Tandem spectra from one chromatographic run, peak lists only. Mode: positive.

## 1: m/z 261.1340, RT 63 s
87.0541 15
170.0442 72
220.9833 66
223.8629 96
242.1160 100

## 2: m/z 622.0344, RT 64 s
176.9592 2
190.9065 1
216.0008 2
227.9265 2
229.9250 2
229.9535 1
230.9374 2
231.1102 1
232.9233 3
249.9433 1
250.9164 2
269.9378 3
271.9909 1
272.9356 1
287.9487 2
289.9409 1
291.9984 1
329.9596 3
332.9389 2
333.9538 2
351.9625 1
353.9508 1
393.9692 5
413.9757 3
415.9741 2
416.9774 2
436.3900 1
455.9816 2
456.9876 1
475.9880 2
477.9828 5
494.0077 2
540.0065 10
540.9959 1
558.0178 3
622.0284 100

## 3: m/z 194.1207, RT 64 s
146.9785 17
149.0183 3
152.9693 18
153.9480 12
158.9677 15
167.1109 22
170.9929 7
172.9957 5
176.1166 14
177.9473 14
194.1201 100

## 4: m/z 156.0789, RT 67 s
113.9627 20
156.0786 100

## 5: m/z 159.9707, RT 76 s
97.9668 24
120.8755 4
128.9502 20
140.9602 40
141.9441 29
141.9814 29
159.9719 100

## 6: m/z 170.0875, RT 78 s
105.0294 29
112.0871 20
116.0735 50
165.0551 100

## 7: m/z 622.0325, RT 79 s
140.0714 2
212.9219 2
225.9370 2
229.9267 2
246.9253 1
247.9368 2
250.9116 2
254.9293 3
269.9485 1
270.9216 3
274.9340 4
287.9467 2
289.9422 2
289.9938 2
290.9331 2
291.9361 4
309.9458 2
311.9807 1
331.9562 5
333.9465 3
351.9648 2
352.9376 1
373.9728 2
393.9709 4
395.9820 1
413.9739 3
414.9783 1
455.9785 2
457.9950 4
475.9878 3
477.9338 1
478.0133 2
540.0063 10
541.0009 2
558.0172 4
622.0289 100

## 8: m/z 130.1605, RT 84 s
111.9636 21
113.9676 4
130.1593 100

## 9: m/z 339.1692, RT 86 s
99.1298 2
116.0709 11
130.0963 6
157.1059 3
158.0641 2
158.0925 5
175.1196 100
176.1238 8
188.0702 4
305.0448 2
314.8388 4
339.1646 50

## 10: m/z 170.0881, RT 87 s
105.0340 6
109.0629 6
116.0693 5
130.0953 11
131.1001 2
137.0608 13
149.1730 1
157.1764 3
165.0554 100
166.0574 28

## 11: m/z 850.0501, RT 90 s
169.1158 2
213.8500 2
227.9270 12
259.9339 7
275.1190 13
315.9554 5
411.9196 8
416.8429 8
421.9940 7
424.7431 9
451.9718 6
494.6700 7
501.0195 12
538.3312 11
551.9226 8
657.8688 9
657.9713 8
659.7657 5
675.9868 17
678.9584 6
695.9773 16
703.5560 6
763.9233 15
768.9865 6
793.0425 4
807.9949 100
808.0677 15
809.0086 14
812.6848 7
850.0405 33

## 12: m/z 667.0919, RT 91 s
129.0488 2
227.9332 2
229.9164 2
229.9564 2
250.9229 2
267.9453 2
270.9370 2
274.9228 2
291.9303 2
297.1286 2
309.9393 2
331.9520 4
373.9564 2
393.9640 5
395.9666 4
396.9751 2
397.0511 2
412.0051 2
413.9711 4
416.9552 2
455.9835 2
475.9883 3
476.9835 2
478.9853 2
497.9952 2
533.8082 3
540.0040 11
558.0153 2
559.0339 2
612.1624 2
622.0273 100
622.1462 2
622.2525 2
622.9749 2
623.0375 12
624.0536 2

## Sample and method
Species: Homo sapiens
Mass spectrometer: maXis
Preparation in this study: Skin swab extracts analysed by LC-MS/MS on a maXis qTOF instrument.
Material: skin swab extract
Data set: skin swabs
Tags: skin swabs, lesions
Accession: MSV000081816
